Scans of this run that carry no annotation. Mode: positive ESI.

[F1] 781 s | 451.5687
strong (>30%): 133.097 177.202 257.216 283.256
medium (5-30%): 195.199 221.181 227.289 258.242 265.142 301.213 363.350 407.380
weak (<5%): 213.178 239.266 302.311 433.337

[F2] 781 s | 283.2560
strong (>30%): 133.157
medium (5-30%): 178.216 221.225 239.259 265.117
weak (<5%): 134.169

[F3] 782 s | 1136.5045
strong (>30%): 327.065 412.742 498.709 517.282 584.511 585.190 603.226 671.033 689.163 756.995 843.033
medium (5-30%): 241.091 326.399 328.060 345.207 413.822 431.338 499.871 518.267 586.145 604.267 670.331 672.163 758.219 775.119 776.252 842.018 844.094 861.191 928.389 929.120 929.896 947.168 1015.087 1033.207 1119.097

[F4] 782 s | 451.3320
strong (>30%): 177.102 257.212 283.262
medium (5-30%): 221.252 265.249 284.290 301.252 363.356 407.485
weak (<5%): 178.203 213.151

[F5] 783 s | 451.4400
strong (>30%): 133.094 177.205 257.245 283.233
medium (5-30%): 213.043 221.211 227.196 265.275 284.235 301.259 363.371 407.450
weak (<5%): 195.226 239.146 302.267 364.323 433.387

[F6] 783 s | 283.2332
strong (>30%): 89.053 133.144 177.207
medium (5-30%): 195.199 221.233 239.223 265.261
weak (<5%): 178.124

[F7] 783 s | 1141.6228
strong (>30%): 1141.622
medium (5-30%): 326.993 413.932 500.073 585.310 586.240 625.388 670.956 671.976 673.075 711.412 758.084 759.075 797.476 845.065 883.457 969.568 1055.579 1056.701 1121.598
weak (<5%): 412.946 498.572 499.240 517.218 518.236 539.464 587.112 603.208 604.293 712.451 798.443 844.054 884.486 930.645 970.537 1016.877

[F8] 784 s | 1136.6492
strong (>30%): 240.962 326.935 345.205 412.405 413.091 431.143 498.928 517.161 585.097 603.239 670.965 672.059 689.249 757.001 843.186
medium (5-30%): 259.167 327.972 500.047 518.238 584.377 586.105 604.383 670.247 690.281 756.066 758.034 775.206 842.564 844.179 861.174 929.086 930.072 947.185 1014.452 1015.214 1101.035

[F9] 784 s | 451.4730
strong (>30%): 133.079 177.114 257.277 283.184
medium (5-30%): 221.237 265.306 284.276 301.242 363.377 407.355
weak (<5%): 195.167 213.157 239.241 302.196

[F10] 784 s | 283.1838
strong (>30%): 133.099 177.186
medium (5-30%): 178.168 195.177 221.148 239.177 265.262
weak (<5%): 134.163

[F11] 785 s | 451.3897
strong (>30%): 177.115 257.318 283.212
medium (5-30%): 221.125 265.275 284.221 301.236 363.368
weak (<5%): 134.168 213.073 227.235 239.165

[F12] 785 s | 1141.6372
strong (>30%): 1141.635
medium (5-30%): 326.933 500.064 585.078 587.081 625.395 672.032 673.017 711.489 758.473 797.463 845.111 883.462 969.502 1055.522 1056.653 1121.283
weak (<5%): 327.955 412.907 413.991 499.075 517.129 518.184 586.044 671.044 689.474 712.555 757.541 759.210 777.184 798.475 844.115 884.423 930.720 970.540 1017.130

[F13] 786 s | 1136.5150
strong (>30%): 326.951 412.443 413.084 431.185 498.940 517.285 584.927 603.254 670.976 689.208 757.113 843.167
medium (5-30%): 241.066 259.107 328.031 345.191 413.930 498.132 499.876 518.273 586.185 604.359 670.311 672.205 756.314 758.179 775.122 842.562 844.200 929.238 947.376 1015.126 1033.416 1099.555 1100.698 1119.335

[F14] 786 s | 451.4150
strong (>30%): 177.137 257.175 283.228
medium (5-30%): 221.104 258.231 265.220 284.210 301.261 302.374 363.382 407.422
weak (<5%): 195.245 213.125 364.393

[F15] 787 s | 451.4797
strong (>30%): 133.072 177.154 257.246 283.269
medium (5-30%): 213.191 221.243 258.263 265.176 284.314 301.194 363.365 407.379
weak (<5%): 111.122 195.228 239.263 302.278

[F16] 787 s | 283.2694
strong (>30%): 133.154
medium (5-30%): 195.182 221.098 239.286 265.329

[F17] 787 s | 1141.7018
strong (>30%): 327.113 412.736 413.869 498.763 499.776 586.032 587.018 604.309 625.373 671.054 672.004 673.005 711.388 712.376 758.276 759.124 797.412 798.435 844.444 845.107 883.512 884.590 931.025 969.553 1055.553 1056.505 1121.535
medium (5-30%): 328.118 345.171 585.045 605.213 691.246 757.391 930.038 970.640 1017.259

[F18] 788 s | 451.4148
strong (>30%): 133.087 177.099 257.221 283.187
medium (5-30%): 195.245 213.125 221.101 265.218 284.304 301.282 363.447 407.451
weak (<5%): 169.114 227.288 239.200 302.341

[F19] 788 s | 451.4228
strong (>30%): 133.168 177.154 257.256 283.182
medium (5-30%): 195.172 213.245 221.277 265.254 284.331 301.275 407.402
weak (<5%): 239.112 302.349

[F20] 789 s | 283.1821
strong (>30%): 177.119
medium (5-30%): 134.173 195.202 221.243 239.083 265.261
weak (<5%): 178.116

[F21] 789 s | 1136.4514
strong (>30%): 326.906 412.965 431.308 498.315 498.962 517.282 584.936 603.281 670.455 671.095 689.095 757.202 843.079 928.847
medium (5-30%): 240.999 345.150 412.266 413.832 500.055 518.287 584.220 586.125 604.282 672.088 690.207 756.527 758.207 775.282 776.229 844.164 861.286 930.181 947.364 1015.114 1101.060 1119.171

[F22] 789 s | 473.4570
strong (>30%): 426.440 454.397 455.345 456.365 471.406
medium (5-30%): 248.981 321.367 328.721 339.273 353.361 380.400 408.959 413.461 427.431 437.509 441.291 450.298 453.416 457.350
weak (<5%): 183.063 189.132 215.264 227.272 241.212 279.101 281.226 337.165 347.104 356.774 377.853 379.178 395.259 406.651 429.363 436.443 439.537

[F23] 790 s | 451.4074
strong (>30%): 133.130 177.205 257.229 283.239
medium (5-30%): 213.137 221.183 227.262 258.250 265.159 284.251 301.203 363.363 407.387
weak (<5%): 195.196 302.336 364.323 408.410

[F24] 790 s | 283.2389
strong (>30%): 89.085 133.087 177.158
medium (5-30%): 134.118 178.154 221.232 239.268 265.140
weak (<5%): 240.162

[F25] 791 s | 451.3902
strong (>30%): 133.109 177.142 257.278 283.239 301.194
medium (5-30%): 221.270 265.201 284.316 363.384 407.384
weak (<5%): 195.106 213.140 239.214 302.330

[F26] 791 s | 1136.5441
strong (>30%): 240.967 327.108 345.207 412.904 431.191 498.896 517.291 585.017 603.232 670.559 671.168 689.202 757.138 775.143 843.120
medium (5-30%): 328.048 412.185 432.268 500.124 518.359 584.346 586.001 672.264 690.250 756.538 758.241 842.034 844.084 861.227 928.378 929.193 947.393 1014.990 1033.380 1100.916 1118.727

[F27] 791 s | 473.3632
strong (>30%): 426.193 454.407 455.336
medium (5-30%): 334.375 335.351 395.477 411.199 412.458 413.374 427.317 428.420 436.884 437.537 439.312 450.846 453.363 456.380 471.412
weak (<5%): 207.169 249.238 262.225 279.275 291.160 297.215 327.105 349.131 385.073 435.402 441.514 457.464

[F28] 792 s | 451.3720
strong (>30%): 133.097 177.198 257.272 283.219
medium (5-30%): 213.156 221.187 265.222 284.264 301.229 407.441
weak (<5%): 195.214 227.210 239.285 302.265

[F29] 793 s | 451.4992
strong (>30%): 133.096 177.163 257.271 283.264
medium (5-30%): 221.222 227.287 265.259 284.238 301.218 302.279 363.366 407.314
weak (<5%): 195.201 213.197 239.156

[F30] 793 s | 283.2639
strong (>30%): 133.113
medium (5-30%): 195.222 221.182 239.214 265.286
weak (<5%): 90.124

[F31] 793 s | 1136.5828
strong (>30%): 326.957 412.824 431.272 498.832 517.222 585.137 603.149 671.126 689.090 756.915 842.759
medium (5-30%): 241.171 259.177 345.169 499.886 584.448 586.097 604.241 670.319 672.184 690.248 758.021 775.180 843.903 861.139 928.501 929.256 930.236 947.044 1014.719 1015.472 1033.270 1099.336 1100.635 1101.745 1118.899

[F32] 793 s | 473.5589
strong (>30%): 334.401 426.380 453.411 454.493 455.417 457.452 471.391
medium (5-30%): 336.751 338.745 339.713 369.287 379.377 380.433 381.271 384.239 411.354 413.497 419.346 425.763 427.460 428.401 431.496 435.454 436.239 441.450 450.088 456.454
weak (<5%): 263.330 323.345 333.654 357.112 402.346 418.342 429.384 463.243 463.927

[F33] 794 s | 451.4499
strong (>30%): 133.134 177.211 257.208 283.236 301.224
medium (5-30%): 213.047 221.147 258.280 265.258 284.234 363.288 407.363
weak (<5%): 239.290 302.310 364.347

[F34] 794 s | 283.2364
strong (>30%): 133.053 177.104
medium (5-30%): 178.223 195.178 221.098 239.134
weak (<5%): 134.120

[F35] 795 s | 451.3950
strong (>30%): 133.087 177.122 257.250 283.213
medium (5-30%): 213.150 221.162 227.217 265.184 284.274 301.181 363.418 407.450
weak (<5%): 195.228 302.176

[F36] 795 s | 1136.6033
strong (>30%): 327.062 412.987 498.888 517.300 585.005 603.180 671.155 689.161 757.109 842.993 928.884
medium (5-30%): 241.053 326.345 345.138 412.207 431.288 498.062 499.923 584.352 586.151 670.496 672.264 756.228 758.112 775.191 843.975 861.268 930.086 1014.940 1015.982 1033.352 1098.828 1099.741 1100.817 1119.084 1133.842

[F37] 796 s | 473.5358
strong (>30%): 334.383 426.326 437.373 453.425 454.408 455.353 471.363
medium (5-30%): 217.271 313.183 324.868 333.659 335.338 347.240 352.436 363.175 375.735 380.385 385.342 386.393 387.012 398.336 411.329 413.331 417.296 419.455 427.358 428.368 430.477 436.365 438.480 439.414 442.162 451.334 456.337 457.382
weak (<5%): 431.154

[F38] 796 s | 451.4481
strong (>30%): 133.165 177.127 257.199 283.254
medium (5-30%): 213.160 221.210 227.254 258.255 265.271 284.243 301.230 302.354 363.373 407.393
weak (<5%): 239.301 364.433 408.490

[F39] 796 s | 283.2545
strong (>30%): 89.063 177.191
medium (5-30%): 178.206 195.136 239.214 265.282

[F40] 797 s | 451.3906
strong (>30%): 133.136 177.078 257.302 283.236
medium (5-30%): 213.040 221.185 227.252 258.285 265.283 284.320 301.241 302.191 363.381 407.459
weak (<5%): 161.138 178.170 239.176

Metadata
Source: Natrarchaeobius haloalkaliphilus
MS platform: LTQ XL
Run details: material: archaeal biomass lipid extract; setting: hypersaline lake isolate
Project: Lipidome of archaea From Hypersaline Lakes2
